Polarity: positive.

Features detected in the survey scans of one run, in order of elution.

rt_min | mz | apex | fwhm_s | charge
8.33 | 262.872 | 5.1e0 | 5 | -
8.35 | 155.003 | 1.1e1 | 5 | -
8.35 | 144.985 | 4.1e0 | 5 | -
8.35 | 113.018 | 7.1e0 | 4 | -
8.35 | 101.511 | 5.2e0 | 4 | -
8.35 | 165.978 | 5.1e0 | 6 | -
8.36 | 153.128 | 2.0e0 | 6 | -
8.37 | 250.194 | 3.0e0 | 6 | -
8.38 | 159.970 | 1.7e1 | 4 | -
8.39 | 169.984 | 2.0e1 | 7 | -
8.39 | 110.522 | 5.1e0 | 4 | -
8.39 | 127.970 | 4.1e0 | 3 | -
8.40 | 111.985 | 2.4e1 | 4 | -
8.41 | 228.199 | 1.2e1 | 4 | -
8.41 | 153.005 | 5.1e0 | 4 | -
8.41 | 138.971 | 4.1e0 | 4 | -
8.41 | 171.157 | 3.0e0 | 3 | -
8.41 | 112.963 | 1.4e1 | 5 | -
8.41 | 112.521 | 9.1e0 | 6 | -
8.41 | 102.127 | 6.1e0 | 3 | -
8.41 | 158.153 | 4.1e0 | 7 | -
8.41 | 110.961 | 3.0e0 | 4 | -
8.42 | 115.969 | 1.7e1 | 7 | -
8.42 | 100.015 | 5.1e0 | 6 | -
8.43 | 101.076 | 4.2e0 | 5 | -
8.46 | 110.020 | 2.5e1 | 21 | -
8.46 | 223.991 | 8.1e0 | 4 | -
8.46 | 111.984 | 2.3e1 | 7 | -
8.48 | 113.016 | 8.0e0 | 6 | -
8.49 | 142.978 | 7.1e0 | 4 | -
8.49 | 178.998 | 3.0e0 | 8 | -
8.49 | 245.889 | 3.0e0 | 4 | -
8.50 | 114.018 | 2.0e0 | 2 | -
8.51 | 111.519 | 1.2e1 | 11 | -
8.52 | 169.978 | 2.1e1 | 6 | -
8.52 | 116.982 | 3.0e0 | 3 | -
8.53 | 158.006 | 1.6e1 | 3 | -
8.53 | 147.972 | 7.1e0 | 6 | -
8.55 | 102.034 | 6.1e0 | 7 | -
8.56 | 146.973 | 3.0e0 | 4 | -
8.57 | 124.960 | 5.1e0 | 3 | -
8.57 | 101.069 | 5.1e0 | 9 | -
8.57 | 138.975 | 5.1e0 | 3 | -
8.58 | 156.974 | 1.7e1 | 2 | -
8.58 | 143.958 | 7.6e0 | 4 | -
8.58 | 242.896 | 5.1e0 | 4 | -
8.59 | 497.309 | 9.1e0 | 3 | -
8.59 | 117.966 | 8.4e0 | 5 | -
8.59 | 140.964 | 7.1e0 | 6 | -
8.60 | 110.022 | 2.6e1 | 12 | -
8.60 | 100.958 | 3.0e0 | 5 | -
8.61 | 129.961 | 6.1e0 | 3 | -
8.62 | 113.023 | 6.5e0 | 3 | -
8.63 | 127.457 | 2.0e0 | 4 | -
8.64 | 115.966 | 1.9e1 | 14 | -
8.64 | 125.972 | 3.8e0 | 9 | -
8.66 | 139.995 | 1.4e1 | 3 | -
8.66 | 102.018 | 8.5e0 | 3 | -
8.67 | 182.984 | 2.6e1 | 6 | -
8.67 | 148.975 | 3.0e0 | 3 | -
8.68 | 169.986 | 1.5e1 | 4 | -
8.68 | 140.993 | 9.8e0 | 6 | -
8.68 | 130.010 | 8.2e0 | 12 | -
8.68 | 114.966 | 9.1e0 | 5 | -
8.68 | 110.519 | 6.1e0 | 4 | -
8.68 | 101.504 | 5.1e0 | 5 | -
8.70 | 303.884 | 1.2e1 | 3 | -
8.71 | 137.967 | 5.1e0 | 6 | -
8.71 | 131.973 | 5.1e0 | 6 | -
8.71 | 102.093 | 4.1e0 | 5 | -
8.73 | 127.979 | 5.7e0 | 3 | -
8.73 | 425.808 | 2.0e0 | 5 | -
8.74 | 126.958 | 9.1e0 | 3 | -
8.74 | 129.943 | 4.1e0 | 4 | -
8.74 | 101.507 | 3.0e0 | 4 | -
8.74 | 182.185 | 2.0e0 | 5 | -
8.75 | 139.991 | 1.8e1 | 4 | -
8.75 | 169.981 | 1.8e1 | 6 | -
8.75 | 115.967 | 1.6e1 | 9 | -
8.75 | 143.966 | 1.4e1 | 5 | -
8.75 | 114.020 | 3.0e0 | 8 | -
8.76 | 159.970 | 1.7e1 | 6 | -
8.76 | 243.874 | 4.8e0 | 3 | -
8.77 | 171.999 | 1.5e1 | 5 | -
8.77 | 100.013 | 8.1e0 | 4 | -
8.77 | 153.987 | 6.1e0 | 5 | -
8.78 | 111.984 | 2.8e1 | 14 | -
8.78 | 117.935 | 9.1e0 | 5 | -
8.79 | 154.992 | 1.4e1 | 5 | -
8.79 | 114.971 | 1.2e1 | 14 | -
8.80 | 145.932 | 1.3e1 | 3 | -
8.80 | 137.987 | 9.1e0 | 4 | -
8.80 | 262.859 | 3.0e0 | 3 | -
8.81 | 241.893 | 1.7e1 | 4 | -
8.81 | 304.890 | 3.0e0 | 5 | -
8.82 | 102.034 | 4.3e0 | 4 | -
8.84 | 277.202 | 2.0e0 | 5 | -
8.85 | 112.963 | 2.0e1 | 5 | -
8.85 | 112.519 | 1.0e1 | 8 | -
8.86 | 110.520 | 6.1e0 | 3 | -
